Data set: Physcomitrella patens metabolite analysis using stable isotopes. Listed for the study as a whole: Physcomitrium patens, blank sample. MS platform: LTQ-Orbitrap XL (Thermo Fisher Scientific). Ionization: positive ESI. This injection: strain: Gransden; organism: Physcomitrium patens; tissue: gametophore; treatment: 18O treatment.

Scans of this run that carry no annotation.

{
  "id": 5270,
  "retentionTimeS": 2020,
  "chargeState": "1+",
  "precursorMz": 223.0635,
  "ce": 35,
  "peakList": {"183.004": 0.04,"207.083": 1.00,"208.093": 0.19,"209.052": 0.09}
}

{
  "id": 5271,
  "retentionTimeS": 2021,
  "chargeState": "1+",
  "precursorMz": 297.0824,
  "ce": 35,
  "peakList": {"281.101": 1.00}
}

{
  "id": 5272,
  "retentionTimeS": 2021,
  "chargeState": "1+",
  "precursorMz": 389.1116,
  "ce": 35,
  "peakList": {"149.170": 0.16,"166.896": 0.09,"223.130": 0.06,"281.152": 0.03,"297.008": 1.00,"347.733": 0.03,"371.071": 0.17}
}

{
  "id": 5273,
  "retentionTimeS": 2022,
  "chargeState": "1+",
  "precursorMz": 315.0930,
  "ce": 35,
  "peakList": {"128.060": 0.03,"147.158": 0.04,"169.181": 0.03,"199.131": 0.06,"243.190": 0.07,"269.054": 0.05,"271.123": 0.05,"272.980": 0.05,"273.877": 0.31,"280.129": 0.03,"283.232": 0.06,"291.893": 0.07,"295.211": 0.07,"296.994": 1.00,"297.857": 0.03,"299.016": 0.04,"303.907": 0.06,"306.304": 0.07}
}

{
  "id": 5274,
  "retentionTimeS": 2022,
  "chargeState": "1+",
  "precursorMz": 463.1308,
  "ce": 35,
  "peakList": {"193.213": 0.03,"194.044": 0.05,"296.690": 0.05,"318.064": 0.06,"340.158": 0.04,"367.198": 0.03,"371.184": 0.17,"391.837": 0.03,"403.441": 0.06,"407.192": 0.06,"417.238": 0.08,"420.336": 0.10,"421.765": 0.38,"427.087": 0.16,"433.034": 0.03,"443.783": 0.07,"444.897": 1.00,"445.739": 0.07}
}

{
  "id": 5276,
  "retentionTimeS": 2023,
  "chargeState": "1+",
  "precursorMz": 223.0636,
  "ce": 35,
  "peakList": {"183.055": 0.04,"207.089": 1.00,"208.138": 0.21,"209.066": 0.08}
}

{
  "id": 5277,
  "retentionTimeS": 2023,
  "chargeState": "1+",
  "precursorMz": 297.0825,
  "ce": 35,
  "peakList": {"281.090": 1.00}
}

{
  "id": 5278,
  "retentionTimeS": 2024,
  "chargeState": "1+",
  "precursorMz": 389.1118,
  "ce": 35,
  "peakList": {"149.145": 0.13,"223.223": 0.05,"296.926": 1.00,"370.329": 0.02,"371.065": 0.11}
}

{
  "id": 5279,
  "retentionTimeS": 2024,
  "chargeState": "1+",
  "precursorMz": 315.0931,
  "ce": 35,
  "peakList": {"201.026": 0.04,"223.123": 0.10,"243.185": 0.03,"251.266": 0.03,"261.126": 0.03,"269.282": 0.14,"270.063": 0.09,"273.317": 0.10,"273.997": 0.24,"279.337": 0.12,"282.788": 0.03,"284.996": 0.02,"287.288": 0.04,"297.135": 1.00,"297.963": 0.02,"298.882": 0.05,"302.716": 0.05,"309.272": 0.03}
}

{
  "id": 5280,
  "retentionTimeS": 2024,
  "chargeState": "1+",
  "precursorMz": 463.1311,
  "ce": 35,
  "peakList": {"193.233": 0.03,"209.224": 0.03,"267.127": 0.06,"297.227": 0.05,"370.873": 0.08,"393.452": 0.03,"400.309": 0.03,"402.199": 0.03,"402.895": 0.10,"421.868": 0.31,"422.748": 0.03,"426.326": 0.03,"429.307": 0.04,"435.351": 0.04,"439.656": 0.11,"442.290": 0.05,"444.880": 1.00,"454.227": 0.11}
}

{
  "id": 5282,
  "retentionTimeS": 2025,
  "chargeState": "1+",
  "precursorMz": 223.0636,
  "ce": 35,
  "peakList": {"182.991": 0.04,"207.056": 1.00,"208.099": 0.19,"209.058": 0.10,"210.097": 0.02}
}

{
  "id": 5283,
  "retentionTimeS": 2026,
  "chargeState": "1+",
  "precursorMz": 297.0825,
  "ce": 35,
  "peakList": {"281.098": 1.00}
}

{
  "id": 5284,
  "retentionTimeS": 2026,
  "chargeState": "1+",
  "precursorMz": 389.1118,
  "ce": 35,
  "peakList": {"133.120": 0.04,"149.027": 0.08,"166.917": 0.05,"223.177": 0.07,"281.226": 0.03,"296.336": 0.05,"297.050": 1.00,"325.039": 0.03,"343.041": 0.02,"353.178": 0.02,"371.062": 0.16}
}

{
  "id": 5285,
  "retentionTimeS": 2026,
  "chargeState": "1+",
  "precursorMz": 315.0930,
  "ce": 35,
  "peakList": {"151.062": 0.03,"169.215": 0.03,"180.983": 0.03,"193.245": 0.03,"223.219": 0.11,"243.112": 0.03,"269.151": 0.10,"269.952": 0.03,"273.066": 0.14,"273.997": 0.15,"279.032": 0.07,"283.259": 0.03,"287.163": 0.08,"291.915": 0.05,"296.922": 1.00,"298.059": 0.06,"298.928": 0.05,"306.327": 0.08}
}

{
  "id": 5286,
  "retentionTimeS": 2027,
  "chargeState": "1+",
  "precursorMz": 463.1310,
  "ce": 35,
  "peakList": {"207.108": 0.06,"225.155": 0.07,"272.218": 0.06,"296.957": 0.26,"318.084": 0.06,"334.973": 0.06,"371.128": 0.20,"373.140": 0.05,"398.980": 0.06,"416.755": 0.05,"419.001": 0.15,"421.946": 0.40,"426.460": 0.08,"427.113": 0.11,"444.157": 0.20,"445.024": 1.00,"446.246": 0.05,"453.776": 0.10}
}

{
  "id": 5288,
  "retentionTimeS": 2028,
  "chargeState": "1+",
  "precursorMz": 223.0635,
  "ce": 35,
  "peakList": {"183.034": 0.05,"207.090": 1.00,"208.128": 0.21,"209.021": 0.10}
}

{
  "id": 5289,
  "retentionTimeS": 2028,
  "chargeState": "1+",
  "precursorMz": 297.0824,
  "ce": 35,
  "peakList": {"281.071": 1.00}
}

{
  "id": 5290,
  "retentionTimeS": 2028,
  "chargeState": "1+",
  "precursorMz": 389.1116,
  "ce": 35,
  "peakList": {"149.170": 0.07,"166.813": 0.07,"223.132": 0.04,"281.050": 0.04,"296.943": 1.00,"324.970": 0.02,"345.121": 0.03,"347.994": 0.02,"352.980": 0.03,"370.432": 0.07,"371.104": 0.18}
}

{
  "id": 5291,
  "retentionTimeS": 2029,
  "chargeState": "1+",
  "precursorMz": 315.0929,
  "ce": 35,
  "peakList": {"95.025": 0.02,"122.985": 0.03,"187.199": 0.03,"213.162": 0.02,"223.071": 0.23,"227.077": 0.06,"239.245": 0.04,"243.241": 0.03,"255.265": 0.03,"269.201": 0.05,"273.195": 0.15,"273.956": 0.18,"287.121": 0.07,"297.181": 1.00,"298.017": 0.03,"299.139": 0.09,"300.035": 0.05,"302.826": 0.05}
}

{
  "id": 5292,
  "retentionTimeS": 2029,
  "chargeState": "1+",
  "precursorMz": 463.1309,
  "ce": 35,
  "peakList": {"195.084": 0.06,"196.233": 0.04,"207.248": 0.06,"209.196": 0.07,"223.109": 0.06,"262.230": 0.04,"281.077": 0.06,"297.128": 0.09,"351.183": 0.05,"381.337": 0.05,"399.919": 0.24,"421.859": 0.17,"426.978": 0.10,"431.334": 0.09,"444.832": 1.00,"445.539": 0.06,"446.934": 0.10,"453.894": 0.10}
}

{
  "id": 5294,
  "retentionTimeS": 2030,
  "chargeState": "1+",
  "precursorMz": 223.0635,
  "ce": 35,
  "peakList": {"183.062": 0.04,"207.126": 1.00,"208.127": 0.20,"209.093": 0.09}
}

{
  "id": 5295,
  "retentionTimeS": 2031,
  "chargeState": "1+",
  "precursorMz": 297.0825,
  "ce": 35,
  "peakList": {"281.125": 1.00}
}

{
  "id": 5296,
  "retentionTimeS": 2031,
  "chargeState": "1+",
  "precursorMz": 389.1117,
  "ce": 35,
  "peakList": {"149.151": 0.10,"166.962": 0.05,"223.065": 0.07,"281.106": 0.04,"297.002": 1.00,"325.203": 0.03,"345.085": 0.03,"347.813": 0.02,"371.072": 0.25}
}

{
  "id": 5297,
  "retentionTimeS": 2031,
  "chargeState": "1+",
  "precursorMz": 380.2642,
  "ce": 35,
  "peakList": {"317.278": 1.00,"334.902": 0.13,"339.110": 0.34,"343.681": 0.03,"356.381": 0.03,"362.015": 0.05,"362.829": 0.03}
}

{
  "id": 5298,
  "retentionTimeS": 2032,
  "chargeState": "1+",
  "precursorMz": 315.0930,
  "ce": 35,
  "peakList": {"114.140": 0.03,"217.240": 0.10,"223.083": 0.11,"239.246": 0.06,"255.307": 0.06,"269.146": 0.11,"273.831": 0.17,"277.965": 0.03,"279.171": 0.04,"285.821": 0.06,"286.886": 0.16,"291.190": 0.05,"292.025": 0.05,"294.276": 0.03,"297.210": 1.00,"298.882": 0.03,"303.230": 0.05,"306.011": 0.08}
}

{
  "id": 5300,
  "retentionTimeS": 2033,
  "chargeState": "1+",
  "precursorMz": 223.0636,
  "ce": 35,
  "peakList": {"183.032": 0.03,"207.078": 1.00,"208.087": 0.19,"209.064": 0.09}
}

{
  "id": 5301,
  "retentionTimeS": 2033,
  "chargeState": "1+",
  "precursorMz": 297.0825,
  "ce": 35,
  "peakList": {"281.109": 1.00}
}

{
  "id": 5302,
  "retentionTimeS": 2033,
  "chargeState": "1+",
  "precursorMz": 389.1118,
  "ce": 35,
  "peakList": {"133.085": 0.02,"149.032": 0.10,"167.071": 0.03,"223.120": 0.04,"281.167": 0.03,"296.952": 1.00,"325.152": 0.02,"345.425": 0.02,"370.851": 0.15}
}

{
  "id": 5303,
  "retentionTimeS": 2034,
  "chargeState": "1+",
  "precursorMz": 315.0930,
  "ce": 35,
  "peakList": {"123.129": 0.04,"137.133": 0.05,"150.997": 0.03,"184.969": 0.02,"203.178": 0.06,"217.095": 0.05,"223.078": 0.10,"225.185": 0.03,"238.191": 0.03,"251.171": 0.03,"255.174": 0.04,"268.991": 0.04,"273.829": 0.18,"278.931": 0.05,"292.180": 0.02,"297.149": 1.00,"299.104": 0.02,"306.160": 0.12}
}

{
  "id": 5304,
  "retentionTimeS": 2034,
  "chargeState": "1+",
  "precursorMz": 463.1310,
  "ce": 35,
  "peakList": {"193.036": 0.14,"206.955": 0.07,"207.792": 0.12,"225.067": 0.22,"318.874": 0.08,"371.097": 0.11,"384.390": 0.13,"399.256": 0.17,"421.795": 0.50,"422.489": 0.10,"429.779": 0.12,"439.285": 0.22,"444.270": 0.36,"445.006": 1.00,"446.063": 0.17,"451.510": 0.09,"454.018": 0.08,"457.042": 0.10}
}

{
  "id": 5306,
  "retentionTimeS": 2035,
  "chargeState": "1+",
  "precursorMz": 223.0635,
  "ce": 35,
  "peakList": {"183.017": 0.04,"207.056": 1.00,"208.050": 0.20,"209.077": 0.09}
}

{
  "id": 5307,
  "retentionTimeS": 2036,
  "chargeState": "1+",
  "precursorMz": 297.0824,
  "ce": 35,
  "peakList": {"281.097": 1.00}
}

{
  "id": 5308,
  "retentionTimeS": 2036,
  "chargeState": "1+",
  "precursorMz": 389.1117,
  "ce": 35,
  "peakList": {"149.135": 0.09,"166.996": 0.06,"222.952": 0.03,"281.075": 0.03,"297.025": 1.00,"326.246": 0.03,"345.281": 0.03,"347.749": 0.02,"353.092": 0.03,"370.977": 0.21}
}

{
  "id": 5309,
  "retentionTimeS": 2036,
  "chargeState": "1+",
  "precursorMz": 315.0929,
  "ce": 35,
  "peakList": {"150.868": 0.02,"169.171": 0.03,"187.082": 0.02,"194.936": 0.02,"196.074": 0.02,"223.078": 0.06,"225.205": 0.04,"254.926": 0.02,"255.914": 0.03,"257.317": 0.02,"269.070": 0.08,"273.252": 0.07,"273.882": 0.19,"283.315": 0.04,"292.030": 0.05,"296.954": 1.00,"298.012": 0.03,"299.073": 0.03}
}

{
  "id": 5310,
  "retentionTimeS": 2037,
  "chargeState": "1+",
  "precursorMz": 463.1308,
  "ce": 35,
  "peakList": {"223.011": 0.04,"297.205": 0.06,"340.335": 0.04,"351.828": 0.04,"353.062": 0.06,"362.699": 0.04,"370.689": 0.13,"383.832": 0.04,"385.424": 0.04,"400.082": 0.06,"409.288": 0.07,"416.864": 0.06,"421.836": 0.41,"426.652": 0.06,"429.175": 0.04,"435.004": 0.06,"444.925": 1.00,"445.864": 0.08}
}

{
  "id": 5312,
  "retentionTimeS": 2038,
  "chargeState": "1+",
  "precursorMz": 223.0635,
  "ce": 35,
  "peakList": {"183.045": 0.03,"207.097": 1.00,"208.147": 0.19,"209.043": 0.08,"210.025": 0.02}
}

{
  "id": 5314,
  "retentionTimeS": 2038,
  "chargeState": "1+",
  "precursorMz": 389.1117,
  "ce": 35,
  "peakList": {"132.991": 0.03,"149.174": 0.12,"223.099": 0.06,"281.063": 0.03,"296.943": 1.00,"324.982": 0.03,"326.132": 0.03,"347.713": 0.02,"353.070": 0.04,"370.450": 0.06,"371.078": 0.18}
}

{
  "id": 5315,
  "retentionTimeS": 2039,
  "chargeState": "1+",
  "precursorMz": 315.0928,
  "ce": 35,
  "peakList": {"123.133": 0.03,"155.091": 0.02,"223.088": 0.07,"262.192": 0.03,"269.167": 0.02,"272.958": 0.05,"274.051": 0.21,"279.019": 0.06,"283.329": 0.03,"291.340": 0.03,"297.213": 1.00,"306.142": 0.04}
}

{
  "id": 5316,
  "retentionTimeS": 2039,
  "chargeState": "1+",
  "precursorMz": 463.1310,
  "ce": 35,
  "peakList": {"192.969": 0.03,"208.945": 0.04,"281.305": 0.03,"297.028": 0.09,"374.962": 0.04,"375.751": 0.02,"380.995": 0.03,"399.301": 0.07,"416.995": 0.07,"422.201": 0.18,"427.142": 0.04,"429.274": 0.03,"439.453": 0.05,"441.313": 0.08,"443.096": 0.03,"444.946": 1.00,"446.312": 0.07,"454.484": 0.04}
}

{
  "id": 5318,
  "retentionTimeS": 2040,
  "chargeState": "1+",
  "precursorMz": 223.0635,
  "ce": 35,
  "peakList": {"182.980": 0.03,"207.116": 1.00,"208.066": 0.18,"209.058": 0.09}
}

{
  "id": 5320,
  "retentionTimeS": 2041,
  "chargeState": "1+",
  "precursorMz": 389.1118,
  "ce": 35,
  "peakList": {"149.080": 0.12,"166.945": 0.08,"223.084": 0.06,"297.103": 1.00,"325.140": 0.04,"326.211": 0.03,"342.906": 0.02,"352.976": 0.03,"371.125": 0.17}
}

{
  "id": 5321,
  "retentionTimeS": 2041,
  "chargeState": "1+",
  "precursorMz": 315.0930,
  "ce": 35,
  "peakList": {"132.971": 0.03,"171.157": 0.05,"223.253": 0.17,"227.231": 0.03,"234.914": 0.02,"243.092": 0.03,"251.154": 0.03,"255.296": 0.06,"269.249": 0.03,"272.933": 0.03,"273.941": 0.32,"277.912": 0.03,"279.242": 0.09,"287.283": 0.03,"293.918": 0.05,"296.931": 1.00,"297.965": 0.08,"299.050": 0.03}
}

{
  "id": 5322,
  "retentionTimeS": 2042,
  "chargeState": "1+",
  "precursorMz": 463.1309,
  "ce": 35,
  "peakList": {"222.920": 0.06,"371.067": 0.24,"398.736": 0.03,"406.218": 0.04,"417.404": 0.08,"420.033": 0.05,"421.927": 0.22,"425.024": 0.03,"427.320": 0.06,"429.105": 0.05,"434.391": 0.06,"439.104": 0.07,"439.753": 0.03,"441.383": 0.04,"442.771": 0.03,"444.934": 1.00,"445.783": 0.03,"447.219": 0.03}
}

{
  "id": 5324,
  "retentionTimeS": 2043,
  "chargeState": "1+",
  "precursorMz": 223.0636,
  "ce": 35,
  "peakList": {"183.126": 0.04,"207.100": 1.00,"208.121": 0.20,"209.074": 0.09}
}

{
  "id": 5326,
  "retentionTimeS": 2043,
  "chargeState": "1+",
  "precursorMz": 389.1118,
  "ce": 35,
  "peakList": {"133.049": 0.03,"149.130": 0.12,"166.919": 0.07,"223.121": 0.07,"281.318": 0.03,"296.951": 1.00,"325.172": 0.04,"370.309": 0.04,"371.126": 0.18}
}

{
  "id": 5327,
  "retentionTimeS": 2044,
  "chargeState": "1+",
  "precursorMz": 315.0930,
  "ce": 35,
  "peakList": {"160.958": 0.04,"223.199": 0.07,"237.267": 0.03,"250.987": 0.04,"257.831": 0.04,"266.149": 0.03,"269.276": 0.09,"270.334": 0.04,"274.065": 0.27,"284.998": 0.03,"291.950": 0.07,"293.943": 0.04,"296.938": 1.00,"297.712": 0.14,"298.799": 0.04,"302.821": 0.03,"303.947": 0.05,"305.686": 0.03}
}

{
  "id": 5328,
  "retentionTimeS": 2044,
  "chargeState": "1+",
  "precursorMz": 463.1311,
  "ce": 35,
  "peakList": {"131.108": 0.05,"166.162": 0.04,"223.258": 0.11,"225.069": 0.05,"241.970": 0.04,"277.286": 0.04,"296.805": 0.05,"370.949": 0.06,"412.468": 0.07,"420.695": 0.05,"421.809": 0.25,"422.476": 0.09,"427.221": 0.08,"429.079": 0.07,"444.015": 0.17,"445.058": 1.00,"446.097": 0.04,"447.272": 0.06}
}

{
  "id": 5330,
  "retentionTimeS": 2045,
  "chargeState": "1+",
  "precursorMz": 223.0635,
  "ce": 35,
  "peakList": {"183.083": 0.04,"207.114": 1.00,"208.142": 0.19,"209.014": 0.09}
}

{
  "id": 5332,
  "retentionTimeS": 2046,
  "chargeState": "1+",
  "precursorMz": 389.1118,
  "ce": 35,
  "peakList": {"133.077": 0.03,"149.029": 0.15,"166.934": 0.11,"223.170": 0.06,"281.113": 0.03,"297.097": 1.00,"325.085": 0.05,"326.279": 0.02,"347.967": 0.02,"353.075": 0.02,"371.211": 0.16}
}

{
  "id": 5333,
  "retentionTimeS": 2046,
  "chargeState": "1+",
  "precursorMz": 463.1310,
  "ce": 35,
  "peakList": {"192.183": 0.04,"194.046": 0.03,"208.998": 0.03,"223.243": 0.15,"235.104": 0.03,"275.131": 0.03,"297.197": 0.06,"347.140": 0.03,"371.119": 0.08,"380.808": 0.04,"417.684": 0.06,"420.176": 0.05,"421.879": 0.39,"422.831": 0.03,"426.897": 0.08,"439.868": 0.04,"444.852": 1.00,"445.775": 0.06}
}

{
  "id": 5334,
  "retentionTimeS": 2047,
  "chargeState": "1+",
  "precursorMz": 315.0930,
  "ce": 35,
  "peakList": {"203.166": 0.02,"223.153": 0.06,"250.926": 0.07,"269.127": 0.06,"273.243": 0.04,"273.936": 0.18,"278.848": 0.11,"283.307": 0.03,"286.933": 0.04,"297.054": 1.00,"298.184": 0.05,"298.939": 0.08,"305.827": 0.04}
}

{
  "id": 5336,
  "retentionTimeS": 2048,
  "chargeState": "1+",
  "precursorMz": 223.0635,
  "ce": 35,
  "peakList": {"182.978": 0.04,"207.038": 1.00,"208.138": 0.20,"209.102": 0.08}
}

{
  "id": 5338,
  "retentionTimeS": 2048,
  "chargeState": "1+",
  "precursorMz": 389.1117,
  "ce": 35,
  "peakList": {"133.137": 0.03,"149.033": 0.08,"167.079": 0.04,"223.002": 0.05,"281.153": 0.03,"296.907": 1.00,"324.881": 0.04,"325.912": 0.02,"347.849": 0.03,"352.892": 0.02,"370.410": 0.03,"371.157": 0.17}
}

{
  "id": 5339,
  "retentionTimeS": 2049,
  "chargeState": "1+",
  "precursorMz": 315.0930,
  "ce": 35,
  "peakList": {"206.955": 0.02,"223.025": 0.08,"238.298": 0.05,"253.307": 0.03,"254.859": 0.02,"257.273": 0.03,"268.876": 0.06,"270.147": 0.03,"271.227": 0.06,"278.951": 0.05,"286.862": 0.05,"294.695": 0.10,"296.964": 1.00,"299.044": 0.03,"300.035": 0.03,"304.022": 0.08,"309.296": 0.03}
}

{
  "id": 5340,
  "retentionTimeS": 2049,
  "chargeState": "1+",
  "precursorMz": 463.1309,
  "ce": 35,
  "peakList": {"149.044": 0.04,"223.267": 0.07,"296.744": 0.06,"370.990": 0.05,"374.677": 0.04,"381.161": 0.04,"393.747": 0.04,"400.364": 0.05,"416.883": 0.07,"417.984": 0.11,"421.682": 0.23,"424.745": 0.07,"426.694": 0.09,"427.331": 0.08,"429.233": 0.07,"443.786": 0.06,"444.996": 1.00,"463.137": 0.05}
}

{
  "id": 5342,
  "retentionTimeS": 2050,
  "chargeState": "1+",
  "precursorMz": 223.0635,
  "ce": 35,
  "peakList": {"183.092": 0.04,"207.077": 1.00,"208.096": 0.20,"209.070": 0.09}
}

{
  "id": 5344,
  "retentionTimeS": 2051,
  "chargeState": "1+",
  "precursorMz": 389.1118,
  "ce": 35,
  "peakList": {"149.153": 0.14,"166.947": 0.07,"223.169": 0.05,"281.228": 0.03,"296.984": 1.00,"325.053": 0.06,"342.961": 0.02,"353.149": 0.02,"371.057": 0.17}
}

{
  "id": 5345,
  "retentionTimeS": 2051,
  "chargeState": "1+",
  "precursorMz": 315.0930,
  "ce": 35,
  "peakList": {"223.106": 0.15,"229.215": 0.02,"244.808": 0.05,"269.238": 0.03,"273.788": 0.30,"278.110": 0.02,"279.241": 0.04,"283.178": 0.02,"287.227": 0.07,"292.271": 0.05,"297.084": 1.00,"298.780": 0.08,"302.917": 0.03}
}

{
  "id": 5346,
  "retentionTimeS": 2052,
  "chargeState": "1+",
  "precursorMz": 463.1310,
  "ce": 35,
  "peakList": {"183.108": 0.02,"196.977": 0.03,"223.014": 0.05,"225.284": 0.03,"278.118": 0.03,"297.091": 0.05,"307.307": 0.03,"371.000": 0.10,"381.227": 0.03,"390.388": 0.03,"421.822": 0.24,"427.230": 0.07,"429.246": 0.03,"439.685": 0.17,"444.911": 1.00,"445.801": 0.05,"447.257": 0.05,"460.852": 0.02}
}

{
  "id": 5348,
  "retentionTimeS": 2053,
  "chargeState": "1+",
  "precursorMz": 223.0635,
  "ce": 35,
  "peakList": {"182.935": 0.04,"207.026": 1.00,"208.119": 0.20,"209.112": 0.09}
}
